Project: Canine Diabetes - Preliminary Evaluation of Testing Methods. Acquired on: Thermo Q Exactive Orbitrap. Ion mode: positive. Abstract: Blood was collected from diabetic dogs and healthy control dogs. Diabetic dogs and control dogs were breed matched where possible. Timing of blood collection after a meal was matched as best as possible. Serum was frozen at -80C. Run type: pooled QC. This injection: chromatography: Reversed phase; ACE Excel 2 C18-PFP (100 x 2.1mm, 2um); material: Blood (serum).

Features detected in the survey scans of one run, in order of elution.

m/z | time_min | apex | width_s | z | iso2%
209.0690 | 14.71 | 3.0e5 | 2 | 2 | -
89.5066 | 14.73 | 5.9e5 | 4 | - | -
380.3362 | 14.73 | 4.7e5 | 2 | 1 | -
228.2316 | 14.73 | 2.3e5 | 5 | - | -
109.0225 | 14.74 | 3.2e5 | 1 | - | -
90.5258 | 14.74 | 4.4e5 | 14 | - | -
111.0383 | 14.74 | 3.7e5 | 2 | - | -
91.0084 | 14.75 | 3.0e5 | 9 | - | -
438.3780 | 14.76 | 8.5e5 | 7 | 1 | 6
109.0225 | 14.76 | 3.6e5 | 3 | - | -
89.5066 | 14.77 | 6.5e5 | 2 | - | -
89.0081 | 14.77 | 4.7e5 | 1 | - | -
443.3332 | 14.77 | 3.4e5 | 6 | - | -
81.5204 | 14.77 | 3.3e5 | 3 | - | -
91.0083 | 14.77 | 2.8e5 | 2 | - | -
110.0232 | 14.78 | 2.5e5 | 3 | - | -
89.5066 | 14.79 | 5.3e5 | 1 | - | -
92.5032 | 14.79 | 2.4e5 | 2 | - | -
85.0760 | 14.80 | 1.6e6 | 1 | - | -
89.5066 | 14.80 | 5.5e5 | 3 | - | -
74.0600 | 14.80 | 5.5e5 | 36 | - | -
319.2833 | 14.80 | 2.8e5 | 2 | 1 | -
336.3097 | 14.81 | 6.1e5 | 3 | 1 | -
256.2992 | 14.81 | 3.2e5 | 8 | - | -
341.2653 | 14.81 | 2.8e5 | 2 | 1 | -
463.1296 | 14.81 | 4.7e5 | 3 | 1 | 30
445.1192 | 14.81 | 4.7e5 | 3 | 1 | 27
480.1562 | 14.81 | 4.2e5 | 3 | 1 | 38
394.3518 | 14.84 | 1.1e6 | 7 | 1 | 4
399.3070 | 14.84 | 4.5e5 | 6 | 1 | -
377.3250 | 14.84 | 3.3e5 | 7 | 1 | -
92.5032 | 14.84 | 2.3e5 | 3 | - | -
85.0760 | 14.84 | 1.4e6 | 1 | - | -
89.5066 | 14.86 | 5.6e5 | 6 | - | -
286.3097 | 14.86 | 3.3e5 | 4 | 1 | -
81.5204 | 14.86 | 3.0e5 | 7 | - | -
111.0526 | 14.86 | 2.4e5 | 6 | - | -
109.0224 | 14.88 | 3.4e5 | 13 | - | -
110.9895 | 14.90 | 2.8e5 | 26 | - | -
275.2573 | 14.91 | 2.2e5 | 2 | 1 | -
128.1180 | 14.92 | 2.8e5 | 3 | - | -
350.3255 | 14.92 | 1.0e6 | 6 | 1 | 3
333.2988 | 14.92 | 4.0e5 | 6 | - | -
91.0082 | 14.92 | 2.8e5 | 1 | - | -
113.0706 | 14.93 | 5.3e5 | 3 | - | -
89.0081 | 14.93 | 5.0e5 | 1 | - | -
355.2808 | 14.93 | 4.6e5 | 6 | 1 | -
140.0816 | 14.93 | 2.4e5 | 3 | - | -
126.1025 | 14.93 | 2.2e5 | 3 | - | -
85.0760 | 14.93 | 1.5e6 | 1 | 1 | -
103.0864 | 14.93 | 3.3e5 | 3 | - | -
92.5031 | 14.93 | 2.6e5 | 6 | - | -
89.5066 | 14.94 | 4.9e5 | 1 | - | -
81.5204 | 14.94 | 2.6e5 | 3 | - | -
304.2984 | 14.95 | 2.5e5 | 3 | - | -
85.0759 | 14.96 | 1.3e6 | 1 | - | -
111.0385 | 14.96 | 5.4e5 | 10 | - | -
89.0080 | 14.96 | 4.3e5 | 2 | - | -
121.0231 | 14.96 | 3.7e5 | 9 | - | -
113.0706 | 14.97 | 6.6e5 | 1 | - | -
89.5066 | 14.97 | 5.0e5 | 5 | - | -
71.0853 | 14.97 | 3.1e5 | 2 | - | -
120.0253 | 14.98 | 8.8e5 | 11 | - | -
71.0853 | 14.98 | 3.1e5 | 4 | - | -
108.5176 | 14.98 | 2.4e5 | 124 | - | -
111.0507 | 14.99 | 2.5e5 | 4 | - | -
81.5203 | 14.99 | 2.3e5 | 1 | - | -
110.5221 | 14.99 | 3.9e5 | 58 | - | -
756.5517 | 14.99 | 2.3e5 | 99 | - | -
92.5031 | 14.99 | 2.1e5 | 2 | - | -
89.0081 | 14.99 | 4.8e5 | 2 | - | -
91.0083 | 14.99 | 3.0e5 | 3 | - | -
84.0637 | 15.00 | 1.2e6 | 14 | - | -
91.5044 | 15.01 | 1.7e6 | 2 | - | -
81.5203 | 15.02 | 2.6e5 | 2 | - | -
85.0759 | 15.02 | 1.8e6 | 2 | - | -
81.0447 | 15.02 | 3.2e5 | 4 | - | -
110.0233 | 15.03 | 3.1e5 | 92 | - | -
89.0081 | 15.04 | 5.0e5 | 2 | - | -
199.1686 | 15.04 | 3.4e5 | 3 | - | -
81.5204 | 15.04 | 2.5e5 | 1 | - | -
89.0081 | 15.05 | 4.5e5 | 1 | - | -
140.0816 | 15.05 | 2.6e5 | 1 | - | -
92.5031 | 15.05 | 2.2e5 | 1 | - | -
126.1025 | 15.05 | 2.1e5 | 1 | - | -
81.5203 | 15.05 | 2.4e5 | 1 | - | -
109.0224 | 15.06 | 2.8e5 | 58 | - | -
89.5066 | 15.06 | 5.0e5 | 6 | - | -
111.0507 | 15.06 | 2.3e5 | 4 | - | -
81.5204 | 15.06 | 2.2e5 | 1 | - | -
91.0083 | 15.08 | 3.0e5 | 4 | - | -
89.0081 | 15.08 | 4.4e5 | 1 | - | -
89.5070 | 15.09 | 3.9e5 | 1 | - | -
81.5204 | 15.10 | 2.4e5 | 3 | - | -
91.0082 | 15.13 | 2.4e5 | 3 | - | -
300.2889 | 15.14 | 3.3e5 | 2 | 1 | -
92.5031 | 15.14 | 2.4e5 | 6 | - | -
81.5204 | 15.14 | 2.2e5 | 2 | - | -
89.5066 | 15.14 | 4.5e5 | 2 | - | -
732.5520 | 15.15 | 2.2e5 | 84 | - | -
90.5258 | 15.16 | 2.8e5 | 1 | - | -
89.5066 | 15.16 | 4.0e5 | 1 | - | -
81.5204 | 15.18 | 2.2e5 | 6 | - | -
85.0760 | 15.19 | 1.6e6 | 3 | - | -
125.0959 | 15.19 | 3.9e5 | 2 | - | -
443.2394 | 15.19 | 2.3e5 | 2 | 1 | -
89.5066 | 15.20 | 4.3e5 | 5 | - | -
89.0081 | 15.20 | 4.2e5 | 5 | - | -
91.0083 | 15.21 | 2.8e5 | 2 | - | -
90.5261 | 15.21 | 2.2e5 | 2 | - | -
92.5032 | 15.22 | 2.5e5 | 5 | - | -
429.2601 | 15.23 | 2.4e5 | 3 | 1 | -
407.2781 | 15.24 | 5.4e5 | 2 | 1 | 6
89.0081 | 15.25 | 3.8e5 | 2 | - | -
110.9900 | 15.25 | 2.5e5 | 3 | - | -
433.7626 | 15.25 | 3.5e5 | 57 | - | -
91.0083 | 15.25 | 2.7e5 | 3 | - | -
81.0447 | 15.26 | 3.1e5 | 2 | - | -
89.5066 | 15.27 | 3.8e5 | 1 | - | -
110.9887 | 15.27 | 2.6e5 | 6 | - | -
356.3513 | 15.28 | 2.3e5 | 2 | - | -
89.0081 | 15.29 | 4.5e5 | 4 | - | -
92.5032 | 15.29 | 2.7e5 | 5 | - | -
89.5066 | 15.29 | 4.3e5 | 3 | - | -
91.0084 | 15.32 | 2.9e5 | 3 | - | -
81.0447 | 15.34 | 3.5e5 | 6 | - | -
89.5066 | 15.35 | 3.7e5 | 2 | - | -
92.5031 | 15.35 | 2.3e5 | 2 | - | -
89.0081 | 15.35 | 4.3e5 | 3 | - | -
356.3512 | 15.36 | 2.3e5 | 3 | 1 | -
91.0083 | 15.38 | 2.6e5 | 1 | - | -
81.0447 | 15.38 | 3.3e5 | 4 | - | -
92.5031 | 15.39 | 2.4e5 | 2 | - | -
74.0600 | 15.40 | 5.3e5 | 18 | - | -
89.0081 | 15.40 | 3.9e5 | 3 | - | -
89.5066 | 15.40 | 3.8e5 | 3 | - | -
91.0083 | 15.41 | 2.9e5 | 2 | - | -
110.9891 | 15.41 | 2.8e5 | 5 | - | -
89.5066 | 15.41 | 4.3e5 | 1 | - | -
92.5031 | 15.43 | 2.5e5 | 1 | - | -
90.5258 | 15.43 | 2.9e5 | 57 | - | -
128.1180 | 15.45 | 3.6e5 | 3 | - | -
126.1024 | 15.45 | 3.3e5 | 3 | - | -
91.0084 | 15.46 | 3.3e5 | 4 | - | -
89.0081 | 15.47 | 4.3e5 | 2 | - | -
87.0916 | 15.48 | 2.3e5 | 1 | - | -
89.0080 | 15.50 | 4.1e5 | 1 | - | -
89.5066 | 15.51 | 4.0e5 | 7 | - | -
111.0508 | 15.52 | 2.8e5 | 25 | - | -
91.0083 | 15.53 | 3.1e5 | 2 | - | -
92.5031 | 15.53 | 2.8e5 | 7 | - | -
110.9893 | 15.54 | 2.8e5 | 3 | - | -
91.0082 | 15.54 | 2.7e5 | 1 | - | -
91.0083 | 15.55 | 3.6e5 | 3 | - | -
111.0510 | 15.57 | 2.8e5 | 3 | - | -
89.0081 | 15.58 | 4.4e5 | 3 | - | -
89.5066 | 15.58 | 3.4e5 | 1 | - | -
113.0706 | 15.59 | 8.4e5 | 3 | 1 | 5
128.1180 | 15.59 | 4.1e5 | 3 | - | -
81.0447 | 15.60 | 4.1e5 | 13 | - | -
89.0081 | 15.62 | 3.7e5 | 2 | - | -
110.9900 | 15.62 | 2.9e5 | 6 | - | -
256.9151 | 15.63 | 2.2e5 | 57 | - | -
89.5066 | 15.63 | 3.9e5 | 4 | - | -
91.0084 | 15.65 | 3.3e5 | 4 | - | -
89.5066 | 15.65 | 3.6e5 | 2 | - | -
554.1747 | 15.67 | 1.2e6 | 3 | 1 | 33
559.1301 | 15.67 | 3.1e5 | 2 | 1 | 33
773.5864 | 15.67 | 2.5e5 | 99 | - | -
792.5898 | 15.67 | 2.1e5 | 38 | - | -
371.1001 | 15.67 | 3.3e5 | 3 | - | -
81.0447 | 15.68 | 3.7e5 | 3 | - | -
92.5031 | 15.68 | 3.1e5 | 20 | - | -
141.9831 | 15.68 | 2.8e5 | 206 | - | -
813.6119 | 15.70 | 5.3e5 | 91 | - | -
89.0081 | 15.70 | 4.0e5 | 4 | - | -
111.0511 | 15.70 | 2.5e5 | 2 | - | -
768.5905 | 15.71 | 4.0e5 | 93 | 1 | -
110.9890 | 15.72 | 2.9e5 | 2 | - | -
794.6056 | 15.72 | 5.8e5 | 77 | - | -
435.2316 | 15.73 | 9.0e5 | 92 | - | -
772.5831 | 15.73 | 4.6e5 | 113 | - | -
91.0083 | 15.73 | 3.3e5 | 3 | - | -
858.5983 | 15.73 | 2.2e5 | 34 | - | -
89.5066 | 15.73 | 3.7e5 | 3 | - | -
89.0081 | 15.74 | 4.2e5 | 3 | - | -
111.0508 | 15.74 | 2.8e5 | 2 | - | -
110.0714 | 15.75 | 1.5e6 | 11 | 1 | -
81.0447 | 15.76 | 3.5e5 | 3 | - | -
833.5841 | 15.76 | 3.2e5 | 62 | - | -
91.0083 | 15.76 | 3.3e5 | 2 | - | -
89.5073 | 15.77 | 3.5e5 | 2 | - | -
371.3572 | 15.78 | 4.5e5 | 29 | - | -
111.5188 | 15.78 | 9.0e5 | 136 | - | -
832.5808 | 15.78 | 6.0e5 | 64 | - | -
788.6087 | 15.78 | 4.4e5 | 167 | - | -
81.5203 | 15.78 | 2.2e5 | 2 | - | -
284.9100 | 15.79 | 2.7e5 | 73 | - | -
795.6100 | 15.80 | 3.0e5 | 55 | - | -
114.0163 | 15.80 | 1.0e6 | 233 | - | -
127.1115 | 15.80 | 5.3e5 | 3 | - | -
427.2441 | 15.80 | 4.5e5 | 3 | 1 | -
89.5066 | 15.80 | 4.2e5 | 3 | - | -
834.5982 | 15.81 | 1.4e6 | 67 | 1 | -
836.6132 | 15.81 | 9.9e5 | 98 | - | -
405.2624 | 15.81 | 3.2e5 | 2 | 1 | -
91.0083 | 15.81 | 3.2e5 | 2 | - | -
422.2889 | 15.81 | 4.6e5 | 3 | 1 | 8
100.5100 | 15.83 | 9.1e5 | 260 | - | -
110.9884 | 15.84 | 2.8e5 | 3 | - | -
81.0447 | 15.85 | 3.6e5 | 7 | - | -
796.5866 | 15.85 | 2.4e5 | 89 | - | -
111.0505 | 15.86 | 2.8e5 | 3 | - | -
89.5066 | 15.87 | 3.7e5 | 3 | - | -
91.0083 | 15.87 | 3.2e5 | 2 | - | -
140.0679 | 15.88 | 2.5e5 | 47 | - | -
89.0081 | 15.89 | 3.7e5 | 1 | - | -
89.5066 | 15.91 | 3.9e5 | 3 | - | -
111.0507 | 15.91 | 3.0e5 | 3 | - | -
81.0447 | 15.92 | 4.0e5 | 3 | - | -
126.1025 | 15.92 | 3.5e5 | 4 | - | -
128.0817 | 15.94 | 2.4e5 | 23 | - | -
103.0865 | 15.94 | 6.8e5 | 1 | - | -
89.5066 | 15.96 | 3.5e5 | 2 | - | -
91.0084 | 15.96 | 3.3e5 | 4 | - | -
89.0081 | 15.96 | 4.0e5 | 4 | - | -
110.9893 | 15.96 | 3.0e5 | 8 | - | -
81.0447 | 15.98 | 4.8e5 | 2 | - | -
91.0080 | 15.99 | 3.0e5 | 1 | - | -
139.9876 | 15.99 | 6.8e5 | 232 | 1 | -
89.5066 | 15.99 | 3.5e5 | 3 | - | -
256.2627 | 16.00 | 7.9e5 | 3 | 1 | -
111.0526 | 16.00 | 2.3e5 | 4 | - | -
113.5181 | 16.02 | 4.2e5 | 128 | - | -
315.2521 | 16.02 | 5.2e5 | 3 | 1 | -
91.0084 | 16.03 | 3.1e5 | 4 | - | -
89.0081 | 16.05 | 3.9e5 | 4 | - | -
89.5071 | 16.06 | 3.4e5 | 1 | - | -
91.0082 | 16.06 | 3.1e5 | 1 | - | -
110.9893 | 16.06 | 2.9e5 | 4 | - | -
255.6447 | 16.07 | 2.3e5 | 3 | 2 | -
92.5031 | 16.08 | 2.9e5 | 11 | - | -
89.5066 | 16.08 | 3.4e5 | 8 | - | -
282.2783 | 16.09 | 1.3e6 | 3 | 1 | 3
807.5706 | 16.09 | 3.6e5 | 65 | - | -
118.0279 | 16.09 | 2.9e5 | 99 | - | -
452.2392 | 16.09 | 2.2e5 | 53 | - | -
111.0511 | 16.11 | 3.0e5 | 7 | - | -
92.5031 | 16.11 | 2.6e5 | 3 | - | -
91.0083 | 16.12 | 3.5e5 | 4 | - | -
89.0081 | 16.13 | 4.0e5 | 8 | - | -
110.9897 | 16.13 | 2.8e5 | 4 | - | -
81.0447 | 16.13 | 4.9e5 | 12 | - | -
127.1115 | 16.13 | 4.6e5 | 3 | - | -
74.0600 | 16.14 | 5.1e5 | 41 | 1 | -
91.0081 | 16.15 | 3.4e5 | 2 | - | -
70.9910 | 16.15 | 2.2e5 | 7 | - | -
110.9891 | 16.17 | 2.8e5 | 1 | - | -
91.0083 | 16.18 | 3.0e5 | 2 | - | -
111.0510 | 16.18 | 2.8e5 | 7 | - | -
89.5066 | 16.20 | 3.3e5 | 4 | - | -
110.9892 | 16.20 | 2.7e5 | 3 | - | -
337.1660 | 16.22 | 7.1e5 | 3 | - | -
92.5031 | 16.23 | 3.0e5 | 28 | - | -
806.5666 | 16.23 | 7.0e5 | 72 | - | -
339.1613 | 16.23 | 2.3e5 | 3 | 1 | 17
123.0789 | 16.26 | 2.6e5 | 1 | - | -
110.9890 | 16.26 | 2.6e5 | 4 | - | -
122.0710 | 16.26 | 4.6e5 | 60 | - | -
89.5066 | 16.27 | 3.4e5 | 1 | - | -
89.0080 | 16.27 | 4.0e5 | 3 | - | -
91.0083 | 16.27 | 3.5e5 | 7 | - | -
103.0501 | 16.27 | 2.8e5 | 420 | - | -
89.0080 | 16.28 | 3.4e5 | 1 | - | -
89.5066 | 16.30 | 2.9e5 | 3 | - | -
111.0510 | 16.30 | 2.8e5 | 4 | - | -
282.2782 | 16.32 | 5.1e5 | 6 | - | -
89.0080 | 16.32 | 3.8e5 | 1 | - | -
89.0080 | 16.33 | 3.6e5 | 1 | - | -
110.9895 | 16.33 | 2.8e5 | 4 | - | -
89.0080 | 16.34 | 3.3e5 | 2 | - | -
269.2255 | 16.34 | 2.5e5 | 3 | 1 | -
113.0705 | 16.34 | 1.1e6 | 10 | 1 | 4
128.1180 | 16.34 | 5.4e5 | 2 | - | -
140.0816 | 16.34 | 4.2e5 | 5 | - | -
87.0916 | 16.34 | 3.3e5 | 1 | - | -
111.0913 | 16.34 | 3.3e5 | 45 | - | -
108.0682 | 16.34 | 2.3e5 | 1 | - | -
123.0789 | 16.34 | 2.2e5 | 1 | - | -
163.0974 | 16.34 | 2.2e5 | 6 | - | -
111.0504 | 16.35 | 2.6e5 | 5 | - | -
99.0552 | 16.36 | 8.0e5 | 9 | - | -
91.0083 | 16.36 | 2.9e5 | 2 | - | -
110.9891 | 16.37 | 2.7e5 | 3 | - | -
89.0080 | 16.38 | 3.4e5 | 2 | - | -
81.0447 | 16.39 | 4.8e5 | 3 | - | -
89.5066 | 16.39 | 2.9e5 | 3 | - | -
87.0916 | 16.39 | 2.5e5 | 1 | - | -
87.0553 | 16.39 | 2.4e5 | 33 | - | -
91.0083 | 16.40 | 3.6e5 | 3 | - | -
89.0080 | 16.41 | 3.0e5 | 1 | - | -
89.0080 | 16.43 | 2.9e5 | 2 | - | -
89.5066 | 16.43 | 2.8e5 | 2 | - | -
111.0509 | 16.44 | 2.7e5 | 4 | - | -
110.9888 | 16.46 | 2.6e5 | 2 | - | -
91.0084 | 16.48 | 3.0e5 | 4 | - | -
420.7548 | 16.48 | 2.3e5 | 47 | 2 | -
89.5066 | 16.49 | 3.1e5 | 4 | - | -
110.9891 | 16.49 | 2.8e5 | 4 | - | -
89.0081 | 16.52 | 3.1e5 | 6 | - | -
90.5043 | 16.52 | 3.8e5 | 206 | - | -
91.0083 | 16.53 | 3.3e5 | 3 | - | -
111.0510 | 16.54 | 2.6e5 | 6 | - | -
89.0080 | 16.55 | 3.1e5 | 1 | - | -
140.9954 | 16.55 | 3.0e5 | 206 | - | -
89.0080 | 16.58 | 3.4e5 | 3 | - | -
103.0864 | 16.58 | 2.8e5 | 2 | - | -
91.0083 | 16.60 | 3.6e5 | 3 | - | -
111.0515 | 16.60 | 2.6e5 | 3 | - | -
407.7470 | 16.62 | 6.4e5 | 46 | - | -
391.2830 | 16.62 | 1.1e6 | 6 | 1 | -
408.7457 | 16.63 | 3.2e5 | 45 | - | -
91.0083 | 16.63 | 3.0e5 | 1 | - | -
92.5031 | 16.63 | 2.6e5 | 3 | - | -
85.0760 | 16.63 | 1.4e6 | 1 | - | -
110.9891 | 16.63 | 2.9e5 | 5 | - | -
89.0080 | 16.64 | 3.6e5 | 4 | - | -
91.0082 | 16.65 | 3.0e5 | 1 | - | -
92.5031 | 16.67 | 2.5e5 | 1 | - | -
91.0082 | 16.68 | 2.8e5 | 1 | - | -
628.1930 | 16.69 | 5.9e5 | 3 | 1 | 41
85.0759 | 16.69 | 7.4e5 | 1 | - | -
81.0447 | 16.69 | 2.6e5 | 3 | - | -
89.0080 | 16.70 | 3.1e5 | 2 | - | -
111.0503 | 16.73 | 2.8e5 | 9 | - | -
91.0082 | 16.73 | 2.9e5 | 1 | - | -
837.6175 | 16.74 | 5.3e5 | 94 | - | -
89.5065 | 16.74 | 3.4e5 | 3 | - | -
358.3668 | 16.74 | 2.9e5 | 6 | 1 | -
74.0600 | 16.75 | 5.4e5 | 24 | - | -
761.5834 | 16.75 | 7.9e5 | 57 | - | -
91.0083 | 16.75 | 3.0e5 | 1 | - | -
89.0080 | 16.76 | 3.0e5 | 3 | - | -
228.1951 | 16.76 | 2.1e5 | 5 | - | -
92.5031 | 16.77 | 2.9e5 | 5 | - | -
408.2486 | 16.77 | 3.3e5 | 45 | - | -
91.0083 | 16.78 | 3.2e5 | 2 | - | -
780.5490 | 16.80 | 6.4e5 | 52 | - | -
81.0447 | 16.80 | 2.9e5 | 4 | - | -
74.0600 | 16.81 | 6.1e5 | 5 | - | -
339.3441 | 16.82 | 5.3e5 | 5 | 1 | -
92.5030 | 16.82 | 2.6e5 | 1 | - | -
111.0510 | 16.82 | 2.5e5 | 2 | - | -
110.9888 | 16.83 | 2.9e5 | 8 | - | -
185.9891 | 16.84 | 3.0e5 | 122 | - | -
89.0080 | 16.84 | 3.2e5 | 3 | - | -
133.5296 | 16.84 | 1.2e6 | 26 | - | -
133.0326 | 16.84 | 1.0e6 | 26 | - | -
89.5066 | 16.84 | 3.4e5 | 3 | - | -
91.0083 | 16.84 | 3.1e5 | 4 | - | -
92.5031 | 16.84 | 2.5e5 | 4 | - | -
102.0742 | 16.87 | 3.7e5 | 24 | - | -
91.0082 | 16.88 | 3.0e5 | 3 | - | -
226.0114 | 16.89 | 1.8e6 | 30 | - | -
81.0447 | 16.89 | 3.5e5 | 8 | - | -
89.5065 | 16.89 | 3.4e5 | 1 | - | -
108.0807 | 16.89 | 2.4e5 | 20 | - | -
123.0914 | 16.90 | 4.2e5 | 29 | - | -
89.5066 | 16.91 | 3.5e5 | 7 | - | -
89.0080 | 16.91 | 2.6e5 | 2 | - | -
143.0813 | 16.91 | 2.6e5 | 142 | - | -
110.9880 | 16.91 | 2.4e5 | 3 | - | -
122.0963 | 16.92 | 2.3e5 | 27 | - | -
89.0080 | 16.93 | 2.7e5 | 4 | - | -
92.5031 | 16.94 | 2.3e5 | 2 | - | -
181.0140 | 16.94 | 2.5e5 | 47 | - | -
91.0083 | 16.95 | 3.0e5 | 3 | - | -
92.5031 | 16.96 | 2.4e5 | 1 | - | -
188.9780 | 16.97 | 3.3e5 | 118 | 1 | -
247.1658 | 16.97 | 1.3e6 | 115 | - | -
228.0068 | 16.97 | 6.9e5 | 28 | - | -
781.5520 | 16.97 | 3.4e5 | 52 | - | -
165.1131 | 16.98 | 4.1e5 | 117 | - | -
134.5295 | 16.99 | 3.3e5 | 21 | - | -
111.0510 | 16.99 | 2.8e5 | 10 | - | -
89.0080 | 16.99 | 2.5e5 | 2 | - | -
143.9583 | 17.00 | 2.7e5 | 123 | - | -
117.0656 | 17.01 | 1.5e6 | 1 | - | -
100.0391 | 17.01 | 1.4e6 | 1 | 1 | -
73.0522 | 17.01 | 1.0e6 | 3 | - | -
74.0600 | 17.01 | 7.0e5 | 13 | - | -
154.0973 | 17.01 | 3.0e5 | 4 | - | -
97.0522 | 17.01 | 3.0e5 | 2 | - | -
114.0681 | 17.02 | 2.6e5 | 3 | - | -
82.0481 | 17.02 | 5.1e5 | 1 | - | -
181.1077 | 17.02 | 2.3e5 | 3 | - | -
98.0712 | 17.03 | 1.6e6 | 5 | - | -
96.0681 | 17.03 | 1.5e6 | 4 | - | -
123.0552 | 17.03 | 8.9e5 | 3 | - | -
136.0867 | 17.03 | 8.2e5 | 5 | - | -
